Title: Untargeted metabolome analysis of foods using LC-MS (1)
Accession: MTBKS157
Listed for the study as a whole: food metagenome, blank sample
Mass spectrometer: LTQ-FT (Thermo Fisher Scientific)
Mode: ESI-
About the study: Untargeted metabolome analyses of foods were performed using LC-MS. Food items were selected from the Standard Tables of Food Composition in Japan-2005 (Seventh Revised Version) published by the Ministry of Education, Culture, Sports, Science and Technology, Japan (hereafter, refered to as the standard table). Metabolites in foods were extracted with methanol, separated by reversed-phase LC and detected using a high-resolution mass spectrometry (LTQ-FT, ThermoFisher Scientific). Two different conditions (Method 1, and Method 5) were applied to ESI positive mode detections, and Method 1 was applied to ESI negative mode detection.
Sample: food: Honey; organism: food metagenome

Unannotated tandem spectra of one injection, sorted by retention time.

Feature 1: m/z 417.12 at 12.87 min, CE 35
# m/z	intensité
161.00	0.121
179.01	0.302
262.95	0.048
341.09	1.000

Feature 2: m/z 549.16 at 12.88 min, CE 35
# m/z	intensité
503.25	1.000

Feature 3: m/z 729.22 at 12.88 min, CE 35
# m/z	intensité
222.98	0.177
225.14	0.774
243.07	0.157
387.27	0.499
424.28	0.212
503.39	1.000
504.36	0.355
505.53	0.459
666.46	0.157
682.84	0.132

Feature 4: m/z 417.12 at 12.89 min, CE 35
# m/z	intensité
161.09	0.207
179.03	0.167
250.66	0.042
262.95	0.065
341.12	1.000
357.34	0.116

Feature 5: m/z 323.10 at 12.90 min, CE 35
# m/z	intensité
113.03	0.427
143.00	0.608
161.03	0.680
179.03	0.299
211.04	0.405
233.08	0.961
263.21	0.167
279.29	0.227
293.23	0.195
305.21	1.000

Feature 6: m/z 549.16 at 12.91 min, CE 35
# m/z	intensité
503.20	1.000

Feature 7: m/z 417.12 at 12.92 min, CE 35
# m/z	intensité
161.02	0.064
179.06	0.302
250.44	0.046
251.10	0.050
262.76	0.051
341.16	1.000
389.37	0.044

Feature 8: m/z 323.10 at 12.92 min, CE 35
# m/z	intensité
113.02	0.250
124.93	0.255
142.98	0.328
160.99	0.667
178.98	0.184
202.97	0.364
211.00	0.258
233.04	0.731
263.03	0.236
305.07	1.000

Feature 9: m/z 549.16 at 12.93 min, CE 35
# m/z	intensité
503.27	1.000

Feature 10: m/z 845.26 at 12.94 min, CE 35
# m/z	intensité
503.31	1.000
683.09	0.051

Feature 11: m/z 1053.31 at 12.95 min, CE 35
# m/z	intensité
792.78	1.000
800.75	0.382

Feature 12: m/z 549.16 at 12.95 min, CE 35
# m/z	intensité
504.18	1.000

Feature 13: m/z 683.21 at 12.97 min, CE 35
# m/z	intensité
323.04	0.059
340.99	1.000
503.10	0.222
664.95	0.083

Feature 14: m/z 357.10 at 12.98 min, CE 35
# m/z	intensité
128.95	0.092
140.96	0.542
159.03	0.080
177.05	0.160
195.00	0.090
237.01	0.179
261.04	0.250
291.16	0.572
321.16	1.000
339.10	0.327

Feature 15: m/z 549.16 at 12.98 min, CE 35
# m/z	intensité
503.36	0.107
504.25	1.000

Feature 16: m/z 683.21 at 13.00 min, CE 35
# m/z	intensité
322.96	0.069
341.05	1.000
503.04	0.214
504.24	0.082
520.83	0.060

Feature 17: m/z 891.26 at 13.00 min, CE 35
# m/z	intensité
442.97	0.293
533.19	0.250
660.13	0.302
665.30	0.531
667.21	0.216
711.39	1.000
774.30	0.324
779.64	0.470
829.17	0.387
873.36	0.379

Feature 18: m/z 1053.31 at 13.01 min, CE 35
# m/z	intensité
891.35	1.000

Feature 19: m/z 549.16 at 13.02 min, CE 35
# m/z	intensité
503.58	0.173
504.34	1.000

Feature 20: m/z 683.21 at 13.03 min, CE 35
# m/z	intensité
322.94	0.106
339.01	0.062
341.00	1.000
503.11	0.226
521.00	0.044
592.65	0.057
665.07	0.086

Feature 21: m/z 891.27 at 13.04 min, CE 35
# m/z	intensité
387.30	0.150
460.13	0.127
493.33	0.143
503.39	1.000
673.47	0.302
717.50	0.138
729.54	0.128
760.16	0.433
773.42	0.518
827.11	0.611

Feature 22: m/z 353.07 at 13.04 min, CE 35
# m/z	intensité
110.88	0.635
172.96	1.000
305.23	0.050
306.19	0.114
307.18	0.116

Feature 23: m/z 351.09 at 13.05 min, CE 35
# m/z	intensité
171.08	0.051
305.11	1.000
323.17	0.042

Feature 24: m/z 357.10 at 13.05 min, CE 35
# m/z	intensité
141.01	0.398
177.01	0.096
179.03	0.146
237.14	0.165
261.05	0.422
291.15	0.886
303.15	0.176
313.08	0.080
321.18	1.000
339.07	0.851

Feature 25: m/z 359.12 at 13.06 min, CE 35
# m/z	intensité
179.09	0.215
262.73	0.201
269.34	0.289
292.18	0.268
299.28	0.263
321.98	0.961
323.25	0.947
331.36	0.217
340.13	1.000
341.16	0.228

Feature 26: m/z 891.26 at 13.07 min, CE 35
# m/z	intensité
387.34	0.422
639.34	1.000
660.18	0.778
665.16	0.425
688.20	0.182
727.37	0.295
760.33	0.414
773.91	0.141
783.20	0.161
848.51	0.961

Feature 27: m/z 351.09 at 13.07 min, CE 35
# m/z	intensité
170.99	0.056
305.05	1.000

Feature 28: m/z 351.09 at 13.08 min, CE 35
# m/z	intensité
110.87	0.755
172.89	1.000
306.09	0.057
307.21	0.145

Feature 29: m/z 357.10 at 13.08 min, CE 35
# m/z	intensité
128.90	0.076
140.96	0.486
159.04	0.067
237.07	0.197
261.11	0.366
291.16	0.577
303.10	0.095
313.23	0.096
321.14	1.000
339.20	0.542

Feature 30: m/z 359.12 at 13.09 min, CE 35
# m/z	intensité
178.94	0.197
233.05	0.061
269.19	0.052
299.21	0.051
313.18	0.061
315.10	0.108
323.17	1.000
328.87	0.052
331.19	0.063
341.07	0.061

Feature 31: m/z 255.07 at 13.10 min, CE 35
# m/z	intensité
74.96	0.159
160.99	0.055
179.00	1.000

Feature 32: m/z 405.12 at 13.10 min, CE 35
# m/z	intensité
265.26	0.188
305.25	0.274
345.07	0.248
359.19	1.000
361.37	0.312
361.98	0.228
375.01	0.234
377.20	0.246
387.19	0.490
388.17	0.508

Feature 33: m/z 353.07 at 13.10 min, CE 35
# m/z	intensité
110.89	0.718
172.90	1.000
306.08	0.060
307.11	0.170

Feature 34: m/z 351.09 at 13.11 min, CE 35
# m/z	intensité
171.06	0.062
305.16	1.000

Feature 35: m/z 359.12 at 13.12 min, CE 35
# m/z	intensité
233.11	0.369
291.98	0.546
298.26	0.462
299.24	0.277
315.23	0.353
322.14	0.955
323.19	0.485
331.20	0.526
340.29	1.000
341.05	0.688

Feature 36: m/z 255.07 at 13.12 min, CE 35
# m/z	intensité
74.94	0.159
160.91	0.042
178.93	1.000

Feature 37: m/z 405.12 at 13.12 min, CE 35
# m/z	intensité
226.98	0.552
315.04	0.384
319.33	0.378
335.20	0.382
345.15	0.885
359.21	0.826
361.16	0.917
375.09	0.449
377.15	1.000
387.18	0.723

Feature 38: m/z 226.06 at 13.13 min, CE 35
# m/z	intensité
153.99	0.066
178.75	0.308
180.03	1.000
195.88	0.041
208.08	0.115

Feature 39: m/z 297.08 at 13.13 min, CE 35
# m/z	intensité
178.96	0.162
207.13	0.100
224.93	0.063
241.13	0.059
249.15	0.050
251.09	1.000
253.20	0.121
267.11	0.056
269.02	0.238
279.21	0.136

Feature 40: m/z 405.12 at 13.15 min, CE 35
# m/z	intensité
179.03	0.314
225.14	0.589
226.89	0.222
243.17	0.215
315.24	0.622
345.28	0.334
359.20	1.000
361.58	0.434
369.02	0.292
377.27	0.330

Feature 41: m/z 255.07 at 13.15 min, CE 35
# m/z	intensité
74.81	0.148
160.93	0.049
178.92	1.000

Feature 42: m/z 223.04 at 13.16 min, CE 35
# m/z	intensité
133.15	0.110
150.95	0.121
161.05	0.110
166.87	0.130
177.01	1.000
178.96	0.199
181.24	0.089
193.12	0.253
195.01	0.252
205.15	0.346

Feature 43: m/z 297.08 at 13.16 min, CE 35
# m/z	intensité
179.18	0.311
207.14	0.364
225.10	0.165
237.10	0.166
251.11	1.000
253.18	0.503
267.14	0.174
268.22	0.142
269.10	0.500
279.10	0.363

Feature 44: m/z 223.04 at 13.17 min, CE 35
# m/z	intensité
124.97	0.080
133.16	0.089
137.06	0.102
151.05	0.076
177.03	1.000
179.12	0.306
186.96	0.059
193.05	0.290
194.91	0.187
205.09	0.510

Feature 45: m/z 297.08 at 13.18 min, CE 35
# m/z	intensité
178.95	0.200
207.07	0.048
237.11	0.047
251.13	1.000
253.05	0.092
269.01	0.118
279.19	0.085

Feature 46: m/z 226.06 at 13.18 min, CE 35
# m/z	intensité
163.94	0.048
164.61	0.040
166.15	0.227
178.07	0.079
179.13	0.265
180.04	1.000
182.01	0.055
196.15	0.092
197.98	0.068
208.06	0.299

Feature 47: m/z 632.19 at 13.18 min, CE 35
# m/z	intensité
290.12	1.000
291.16	0.067
503.24	0.042

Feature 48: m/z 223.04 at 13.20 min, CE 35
# m/z	intensité
123.10	0.119
135.04	0.100
148.94	0.087
175.06	0.142
177.01	1.000
179.12	0.383
192.95	0.159
195.08	0.162
205.08	0.293
223.20	0.130

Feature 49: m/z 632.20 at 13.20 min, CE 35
# m/z	intensité
290.11	1.000

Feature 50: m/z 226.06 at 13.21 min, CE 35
# m/z	intensité
165.00	0.076
165.98	0.160
179.07	0.201
179.94	1.000
182.02	0.146
208.13	0.079

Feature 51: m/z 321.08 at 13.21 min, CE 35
# m/z	intensité
140.93	0.400
142.97	0.106
179.02	0.258
231.17	0.151
247.11	0.090
259.03	0.089
275.08	0.089
277.11	0.094
291.16	1.000
303.21	0.473

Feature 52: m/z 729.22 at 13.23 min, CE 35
# m/z	intensité
369.19	0.208
387.11	0.700
405.09	0.209
423.73	0.221
477.41	0.242
503.25	1.000
549.18	0.330
665.13	0.987
706.93	0.289
709.46	0.264

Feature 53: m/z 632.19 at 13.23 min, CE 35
# m/z	intensité
290.10	1.000

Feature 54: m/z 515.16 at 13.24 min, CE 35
# m/z	intensité
161.04	0.255
173.00	0.481
178.92	0.258
335.09	0.164
340.70	0.451
341.31	1.000
352.06	0.117
353.64	0.302
429.25	0.232
496.84	0.207

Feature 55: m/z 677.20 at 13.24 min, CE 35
# m/z	intensité
335.13	1.000
503.17	0.637

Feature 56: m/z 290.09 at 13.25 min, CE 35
# m/z	intensité
100.95	0.361
112.95	0.097
126.08	0.119
127.97	1.000
141.91	0.097
153.95	0.193
169.97	0.648
182.11	0.221
246.20	0.202
272.09	0.120

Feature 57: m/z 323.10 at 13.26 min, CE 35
# m/z	intensité
100.94	0.220
112.97	0.323
142.99	0.491
160.92	1.000
178.93	0.366
221.06	0.288
233.01	0.716
263.12	0.198
277.13	0.393
305.18	0.550

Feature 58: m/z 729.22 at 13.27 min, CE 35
# m/z	intensité
328.06	0.218
368.86	0.186
387.24	0.422
393.13	0.701
502.98	0.395
507.03	0.287
548.16	0.161
665.39	1.000

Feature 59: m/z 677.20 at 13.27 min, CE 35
# m/z	intensité
335.11	0.910
341.10	0.048
503.31	1.000

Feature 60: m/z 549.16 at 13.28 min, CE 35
# m/z	intensité
503.25	1.000
